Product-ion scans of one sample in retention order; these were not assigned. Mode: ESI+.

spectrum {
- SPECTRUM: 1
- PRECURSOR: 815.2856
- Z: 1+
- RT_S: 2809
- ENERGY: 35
ProductMz;Relative
366.851;0.329
437.329;0.188
473.231;0.163
477.559;0.175
480.925;0.150
529.185;0.265
534.773;0.150
543.526;0.776
546.360;0.188
577.040;0.200
587.237;0.163
619.441;0.188
653.065;0.181
660.534;0.112
661.423;0.188
696.532;0.201
761.156;0.191
767.015;0.112
771.439;0.150
796.521;0.150
797.754;1.000
}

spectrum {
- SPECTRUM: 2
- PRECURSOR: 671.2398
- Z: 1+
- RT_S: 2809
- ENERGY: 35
ProductMz;Relative
271.208;0.079
359.161;1.000
376.136;0.050
416.382;0.033
451.286;0.085
495.334;0.397
523.487;0.054
533.475;0.035
627.188;0.161
639.457;0.056
652.058;0.087
653.290;0.209
}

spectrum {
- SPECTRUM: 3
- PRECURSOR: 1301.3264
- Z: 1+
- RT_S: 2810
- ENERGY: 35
ProductMz;Relative
1083.024;0.379
1283.687;1.000
}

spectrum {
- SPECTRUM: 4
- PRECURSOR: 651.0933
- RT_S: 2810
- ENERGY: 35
ProductMz;Relative
271.065;1.000
433.086;0.295
489.145;0.041
}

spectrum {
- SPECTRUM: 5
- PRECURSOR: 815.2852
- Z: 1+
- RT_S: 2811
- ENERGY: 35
ProductMz;Relative
257.107;0.113
290.013;0.132
291.342;0.204
322.299;0.111
415.261;0.132
424.982;0.132
479.241;0.125
495.008;0.183
500.325;0.132
543.059;0.363
548.815;0.101
549.518;0.142
575.343;0.244
587.260;0.263
623.199;0.242
625.102;0.152
639.404;0.335
647.693;0.121
652.920;0.263
653.607;0.183
661.344;0.122
682.080;0.132
683.678;0.164
712.491;0.091
738.301;0.092
779.499;0.132
797.482;1.000
}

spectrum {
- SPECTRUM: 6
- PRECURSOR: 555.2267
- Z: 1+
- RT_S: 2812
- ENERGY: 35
ProductMz;Relative
275.109;0.042
279.156;0.044
303.304;0.062
305.178;0.050
321.197;0.060
323.130;0.057
333.121;0.076
335.250;0.048
347.221;0.043
351.275;0.132
365.310;0.043
375.393;0.042
393.302;0.103
401.256;0.055
409.397;0.069
417.253;0.057
421.264;0.109
427.388;0.065
429.315;0.068
437.323;0.076
439.288;0.055
445.353;0.065
455.268;0.133
463.271;0.052
465.398;0.049
473.323;0.341
481.366;0.043
483.336;0.113
490.383;0.050
491.280;0.169
495.356;0.080
501.282;0.297
509.180;0.088
519.373;0.424
536.702;0.134
537.379;1.000
}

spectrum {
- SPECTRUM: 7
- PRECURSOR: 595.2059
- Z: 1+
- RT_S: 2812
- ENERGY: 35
ProductMz;Relative
301.102;1.000
433.290;0.034
463.080;0.363
577.215;0.036
}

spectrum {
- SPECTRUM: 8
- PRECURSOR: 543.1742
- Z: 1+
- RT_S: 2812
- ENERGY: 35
ProductMz;Relative
181.164;0.034
311.146;0.154
381.386;0.190
382.355;0.035
413.245;0.031
426.262;0.078
427.115;0.043
451.206;0.040
460.509;0.067
462.184;0.037
469.344;0.650
470.341;0.125
478.399;1.000
479.338;0.126
480.482;0.035
499.449;0.048
505.348;0.176
509.704;0.032
518.446;0.035
525.471;0.248
526.520;0.114
527.367;0.201
528.253;0.042
534.498;0.573
535.377;0.094
}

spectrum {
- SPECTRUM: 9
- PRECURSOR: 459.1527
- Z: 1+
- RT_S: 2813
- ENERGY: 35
ProductMz;Relative
189.020;0.091
205.063;0.059
208.986;0.055
211.135;0.174
225.207;0.047
235.129;0.245
251.235;0.067
253.292;0.166
277.081;0.106
289.031;0.047
296.899;0.130
310.936;0.043
317.097;0.063
319.346;0.103
329.280;0.256
335.090;0.048
339.011;0.063
385.138;0.051
385.957;0.063
387.384;0.130
390.950;0.047
394.176;0.208
395.179;0.048
405.153;0.075
414.472;0.047
421.352;0.126
422.948;0.449
431.401;0.063
432.905;0.083
436.335;0.047
437.313;0.084
438.183;0.187
440.497;0.321
441.183;1.000
444.496;0.047
449.693;0.043
}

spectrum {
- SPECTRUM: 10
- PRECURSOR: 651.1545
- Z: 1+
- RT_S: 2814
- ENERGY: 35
ProductMz;Relative
271.085;1.000
433.074;0.290
489.133;0.037
}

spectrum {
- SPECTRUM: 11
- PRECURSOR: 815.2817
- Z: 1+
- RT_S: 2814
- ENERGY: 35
ProductMz;Relative
310.865;0.133
321.095;0.102
365.241;0.092
419.319;0.154
435.295;0.102
440.209;0.126
447.217;0.102
469.415;0.195
478.696;0.164
520.850;0.154
527.791;0.164
543.269;1.000
544.254;0.204
581.074;0.092
586.836;0.164
605.259;0.112
617.204;0.143
625.941;0.123
631.631;0.112
633.393;0.092
642.421;0.102
651.685;0.164
660.814;0.255
661.434;0.112
679.579;0.071
681.350;0.246
735.303;0.112
761.505;0.146
779.540;0.123
785.350;0.133
787.033;0.204
797.248;0.979
804.536;0.164
}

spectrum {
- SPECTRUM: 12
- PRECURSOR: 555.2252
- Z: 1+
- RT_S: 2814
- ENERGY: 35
ProductMz;Relative
277.216;0.047
303.232;0.036
305.153;0.045
321.230;0.037
323.285;0.044
335.192;0.049
339.228;0.051
351.265;0.104
353.345;0.043
365.243;0.046
375.201;0.054
393.345;0.094
403.231;0.047
409.309;0.070
411.363;0.042
417.258;0.054
419.355;0.043
421.260;0.047
425.166;0.051
427.300;0.060
429.318;0.040
437.295;0.063
445.339;0.070
447.315;0.048
455.212;0.146
457.129;0.041
465.263;0.050
473.281;0.301
483.215;0.117
491.201;0.203
495.302;0.062
501.284;0.282
509.219;0.068
519.330;0.411
536.717;0.129
537.365;1.000
}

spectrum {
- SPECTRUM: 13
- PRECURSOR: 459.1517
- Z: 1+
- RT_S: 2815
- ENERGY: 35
ProductMz;Relative
193.022;0.039
241.054;0.086
252.973;0.047
263.240;0.039
277.149;0.253
293.305;0.108
303.350;0.039
306.742;0.078
311.198;0.077
319.025;0.077
320.809;0.120
329.241;0.163
335.286;0.141
356.075;0.060
362.776;0.073
372.903;0.047
378.065;0.043
385.000;0.039
393.437;0.043
394.773;0.069
413.309;0.082
416.267;0.060
418.064;0.095
420.273;0.048
423.256;0.317
440.338;1.000
441.255;0.993
450.279;0.156
}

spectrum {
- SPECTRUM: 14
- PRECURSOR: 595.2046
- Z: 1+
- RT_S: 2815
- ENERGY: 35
ProductMz;Relative
301.104;1.000
463.086;0.397
}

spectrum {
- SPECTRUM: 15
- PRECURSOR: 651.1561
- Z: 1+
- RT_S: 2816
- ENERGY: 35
ProductMz;Relative
271.123;1.000
433.104;0.282
489.192;0.037
}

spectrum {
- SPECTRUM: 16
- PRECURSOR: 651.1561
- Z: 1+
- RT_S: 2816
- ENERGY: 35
ProductMz;Relative
271.129;1.000
433.105;0.334
489.258;0.046
}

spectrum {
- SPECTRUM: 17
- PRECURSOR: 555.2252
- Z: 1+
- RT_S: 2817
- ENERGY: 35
ProductMz;Relative
277.200;0.037
305.207;0.049
321.122;0.048
323.143;0.047
331.195;0.037
333.107;0.043
335.235;0.033
351.263;0.090
365.176;0.042
369.203;0.042
375.326;0.034
381.309;0.047
391.228;0.035
393.201;0.082
395.241;0.034
399.247;0.031
401.212;0.037
409.300;0.045
411.330;0.059
417.145;0.033
421.287;0.070
427.321;0.072
429.377;0.032
437.238;0.057
445.238;0.081
455.317;0.137
457.380;0.043
473.253;0.271
483.213;0.104
490.444;0.040
491.327;0.182
495.320;0.058
501.310;0.232
509.314;0.048
519.356;0.344
537.268;1.000
}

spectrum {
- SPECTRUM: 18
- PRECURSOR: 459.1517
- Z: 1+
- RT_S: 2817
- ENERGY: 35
ProductMz;Relative
137.035;0.031
179.201;0.031
181.849;0.034
186.060;0.033
235.030;0.201
253.122;0.073
257.194;0.046
277.012;0.104
279.052;0.043
288.306;0.034
293.276;0.031
307.197;0.043
313.068;0.047
326.266;0.040
329.307;0.150
338.307;0.052
369.327;0.061
377.064;0.031
379.290;0.068
380.993;0.096
383.877;0.087
385.142;0.031
396.443;0.031
404.147;0.132
405.206;0.049
406.285;0.040
414.262;0.049
415.196;0.034
422.407;0.144
425.392;0.055
428.508;0.034
437.418;0.064
440.403;1.000
441.493;0.529
450.414;0.040
}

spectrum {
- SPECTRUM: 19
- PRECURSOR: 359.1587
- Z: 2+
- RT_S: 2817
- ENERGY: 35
ProductMz;Relative
130.899;0.377
276.198;0.034
293.896;0.046
318.038;0.353
318.846;0.036
321.084;0.451
321.857;0.034
327.148;0.093
341.332;0.047
350.131;0.921
350.794;0.092
406.801;0.036
407.483;0.105
483.344;0.033
586.508;0.308
587.414;1.000
588.447;0.133
}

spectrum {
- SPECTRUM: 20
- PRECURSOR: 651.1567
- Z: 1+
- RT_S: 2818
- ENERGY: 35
ProductMz;Relative
271.109;1.000
433.102;0.262
489.278;0.031
519.238;0.033
}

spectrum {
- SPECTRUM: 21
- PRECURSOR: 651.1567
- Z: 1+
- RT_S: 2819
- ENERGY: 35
ProductMz;Relative
271.128;1.000
433.102;0.317
489.194;0.044
519.251;0.050
}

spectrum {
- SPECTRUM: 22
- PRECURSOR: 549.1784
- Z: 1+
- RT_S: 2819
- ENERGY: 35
ProductMz;Relative
187.116;0.035
317.086;0.051
337.146;0.033
343.189;0.107
387.146;0.066
395.207;0.035
425.286;0.044
433.318;0.177
459.272;0.165
477.205;0.064
487.322;0.075
499.246;0.067
501.254;0.182
503.273;0.155
505.275;0.124
513.222;0.323
517.245;0.061
531.173;1.000
}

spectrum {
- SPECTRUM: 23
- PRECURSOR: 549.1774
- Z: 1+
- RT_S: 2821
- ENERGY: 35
ProductMz;Relative
187.086;0.033
317.198;0.051
343.273;0.125
355.133;0.032
387.181;0.059
425.164;0.056
433.283;0.158
459.296;0.163
477.168;0.058
487.337;0.087
489.331;0.032
499.291;0.090
501.228;0.181
503.272;0.192
505.216;0.110
513.210;0.346
517.062;0.053
531.211;1.000
}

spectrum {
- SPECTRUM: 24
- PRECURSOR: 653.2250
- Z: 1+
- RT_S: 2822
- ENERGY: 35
ProductMz;Relative
271.071;1.000
272.073;0.850
273.071;0.434
433.109;0.137
434.163;0.286
435.201;0.206
491.205;0.036
519.105;0.032
520.154;0.108
521.178;0.068
}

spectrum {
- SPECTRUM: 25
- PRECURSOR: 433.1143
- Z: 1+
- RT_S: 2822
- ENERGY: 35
ProductMz;Relative
271.067;1.000
}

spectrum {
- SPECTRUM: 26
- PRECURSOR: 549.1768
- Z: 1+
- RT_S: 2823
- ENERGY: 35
ProductMz;Relative
317.193;0.053
343.158;0.104
355.193;0.039
387.214;0.059
395.302;0.035
425.213;0.054
433.215;0.170
459.329;0.163
477.161;0.066
487.295;0.094
499.274;0.092
501.243;0.180
503.348;0.169
505.295;0.110
513.235;0.322
517.129;0.058
519.308;0.031
531.174;1.000
}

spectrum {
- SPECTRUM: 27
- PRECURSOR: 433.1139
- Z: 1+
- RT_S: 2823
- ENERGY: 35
ProductMz;Relative
271.088;1.000
}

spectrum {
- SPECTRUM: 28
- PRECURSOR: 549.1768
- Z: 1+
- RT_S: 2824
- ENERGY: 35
ProductMz;Relative
187.136;0.033
317.230;0.049
343.246;0.088
387.153;0.036
395.270;0.033
425.198;0.055
433.250;0.143
459.276;0.164
477.208;0.065
487.289;0.072
499.316;0.067
501.232;0.174
503.312;0.176
505.257;0.101
513.237;0.295
517.157;0.046
519.185;0.033
531.187;1.000
532.304;0.096
}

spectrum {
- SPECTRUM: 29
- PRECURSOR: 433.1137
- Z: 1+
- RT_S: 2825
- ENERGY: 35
ProductMz;Relative
271.070;1.000
}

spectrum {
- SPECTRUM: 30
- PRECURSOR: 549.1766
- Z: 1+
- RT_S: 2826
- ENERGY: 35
ProductMz;Relative
187.053;0.033
317.154;0.054
343.164;0.088
355.226;0.037
387.116;0.031
395.208;0.034
425.298;0.059
427.262;0.031
433.226;0.151
459.224;0.159
477.192;0.054
487.310;0.075
499.231;0.071
501.230;0.177
503.286;0.178
505.266;0.119
513.253;0.296
517.174;0.052
519.147;0.033
531.173;1.000
532.200;0.083
}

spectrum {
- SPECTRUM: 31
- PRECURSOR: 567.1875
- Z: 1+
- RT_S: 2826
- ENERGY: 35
ProductMz;Relative
187.023;0.119
257.174;0.031
271.104;0.362
272.097;0.411
273.112;0.090
364.250;0.031
433.068;0.094
434.138;0.307
435.181;0.063
485.247;0.041
487.241;0.142
499.290;0.062
501.170;0.032
503.263;0.181
505.331;0.096
513.304;0.134
517.299;0.122
519.324;0.037
521.171;0.099
531.275;1.000
549.138;0.919
}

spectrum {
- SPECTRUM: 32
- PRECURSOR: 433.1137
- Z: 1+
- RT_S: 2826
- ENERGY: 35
ProductMz;Relative
271.093;1.000
272.091;0.043
}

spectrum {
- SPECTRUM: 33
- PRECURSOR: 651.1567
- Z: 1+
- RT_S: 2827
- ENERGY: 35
ProductMz;Relative
271.057;1.000
272.091;0.885
273.145;0.281
433.131;0.134
434.114;0.289
435.206;0.125
490.152;0.031
519.228;0.038
520.160;0.108
521.222;0.079
}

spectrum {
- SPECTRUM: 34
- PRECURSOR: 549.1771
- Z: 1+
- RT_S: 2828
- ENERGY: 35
ProductMz;Relative
317.132;0.052
343.173;0.086
355.228;0.031
387.160;0.034
395.301;0.033
425.220;0.052
433.261;0.152
459.253;0.161
477.184;0.056
487.299;0.077
499.254;0.065
501.244;0.179
503.242;0.196
505.255;0.103
513.254;0.291
517.199;0.053
519.223;0.033
531.186;1.000
532.154;0.064
}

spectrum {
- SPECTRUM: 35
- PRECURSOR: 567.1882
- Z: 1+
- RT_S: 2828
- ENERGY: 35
ProductMz;Relative
187.047;0.137
215.075;0.039
271.126;0.337
272.089;0.389
273.203;0.083
433.350;0.148
434.149;0.281
435.208;0.071
485.254;0.054
487.287;0.140
499.281;0.081
501.412;0.033
503.301;0.170
505.297;0.103
513.240;0.152
517.253;0.157
519.336;0.051
521.219;0.149
531.191;1.000
549.171;0.950
}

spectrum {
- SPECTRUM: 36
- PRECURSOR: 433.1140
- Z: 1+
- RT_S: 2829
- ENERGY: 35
ProductMz;Relative
271.073;1.000
272.081;0.030
}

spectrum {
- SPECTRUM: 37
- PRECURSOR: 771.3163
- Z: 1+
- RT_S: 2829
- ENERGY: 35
ProductMz;Relative
723.331;0.086
725.071;0.074
734.066;0.046
735.309;0.306
752.322;0.507
753.311;1.000
}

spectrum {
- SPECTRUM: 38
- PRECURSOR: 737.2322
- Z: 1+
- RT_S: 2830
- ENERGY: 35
ProductMz;Relative
271.091;1.000
433.101;0.556
575.238;0.104
}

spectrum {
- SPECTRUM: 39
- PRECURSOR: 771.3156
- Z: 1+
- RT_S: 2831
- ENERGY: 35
ProductMz;Relative
251.131;0.032
723.170;0.089
725.088;0.038
734.482;0.072
735.381;0.256
752.227;0.435
753.209;1.000
}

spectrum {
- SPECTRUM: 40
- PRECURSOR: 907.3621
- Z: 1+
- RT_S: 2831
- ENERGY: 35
ProductMz;Relative
263.098;0.193
277.149;0.155
279.125;0.047
289.166;0.049
297.276;0.040
315.238;0.082
332.334;0.106
333.170;1.000
393.274;0.173
425.147;0.073
459.157;0.052
467.339;0.041
469.359;0.120
495.235;0.073
511.266;0.104
539.252;0.117
567.414;0.044
581.480;0.054
584.218;0.045
585.315;0.240
593.215;0.047
609.249;0.144
611.363;0.175
707.378;0.046
720.395;0.142
721.339;0.723
725.413;0.077
762.834;0.041
763.466;0.131
790.450;0.089
791.429;0.445
818.656;0.064
819.455;0.298
870.891;0.043
888.558;0.073
889.410;0.286
}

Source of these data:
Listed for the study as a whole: Petroselinum crispum, blank sample
Mass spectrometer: LTQ-FT (Thermo Fisher Scientific)
This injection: treatment: cultivation shelf grown, 15N labeled; cultivar: Paramount; organism: Petroselinum crispum
Dataset: LC-MS analysis of parsley
